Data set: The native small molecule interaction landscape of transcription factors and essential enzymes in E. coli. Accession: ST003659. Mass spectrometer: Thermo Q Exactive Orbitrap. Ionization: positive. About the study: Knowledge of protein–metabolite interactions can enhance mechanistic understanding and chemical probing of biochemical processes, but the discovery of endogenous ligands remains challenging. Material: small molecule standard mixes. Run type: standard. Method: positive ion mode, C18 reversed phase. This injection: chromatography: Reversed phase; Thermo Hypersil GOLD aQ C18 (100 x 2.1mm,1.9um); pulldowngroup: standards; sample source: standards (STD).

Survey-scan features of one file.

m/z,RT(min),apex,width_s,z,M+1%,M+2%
269.284,7.74,4.7e4,24,-,-,-
287.055,7.74,4.0e4,8,-,-,-
239.095,7.76,2.2e5,6,-,-,-
221.084,7.76,2.1e5,6,-,-,-
369.121,7.76,1.7e5,6,-,-,-
331.329,7.76,1.4e5,38,-,-,-
484.472,7.76,1.0e5,18,-,-,-
726.503,7.76,9.5e4,4,-,-,-
517.159,7.76,7.9e4,5,-,-,-
698.499,7.76,7.3e4,4,-,-,-
225.043,7.76,6.7e4,6,-,-,-
281.050,7.76,5.8e4,6,-,-,-
642.408,7.76,5.4e4,6,-,-,-
698.470,7.76,5.1e4,4,-,-,-
389.326,7.76,4.9e4,41,-,-,-
279.194,7.76,4.9e4,84,-,-,-
573.521,7.76,4.6e4,8,-,-,-
215.089,7.76,4.5e4,36,-,-,-
436.342,7.76,4.3e4,8,-,-,-
567.213,7.76,4.1e4,7,-,-,-
223.094,7.76,3.8e4,20,-,-,-
258.279,7.76,3.5e4,4,-,-,-
654.647,7.78,1.5e5,39,-,-,-
371.334,7.78,1.0e5,77,-,-,-
397.184,7.78,4.4e4,6,-,-,-
239.001,7.78,4.0e4,12,-,-,-
180.102,7.78,3.5e4,22,-,-,-
607.391,7.79,1.5e5,15,1,37,-
245.099,7.79,4.1e4,9,-,-,-
658.292,7.81,1.1e5,5,-,-,-
624.625,7.83,4.2e4,32,-,-,-
760.232,7.85,1.9e5,5,1,29,-
677.334,7.85,1.7e5,6,-,-,-
368.388,7.85,7.4e4,5,-,-,-
330.336,7.85,6.7e4,43,-,-,-
351.251,7.85,5.5e4,49,-,-,-
265.105,7.85,4.7e4,45,-,-,-
223.133,7.85,4.4e4,34,-,-,-
409.329,7.85,3.6e4,13,-,-,-
253.104,7.85,3.6e4,15,-,-,-
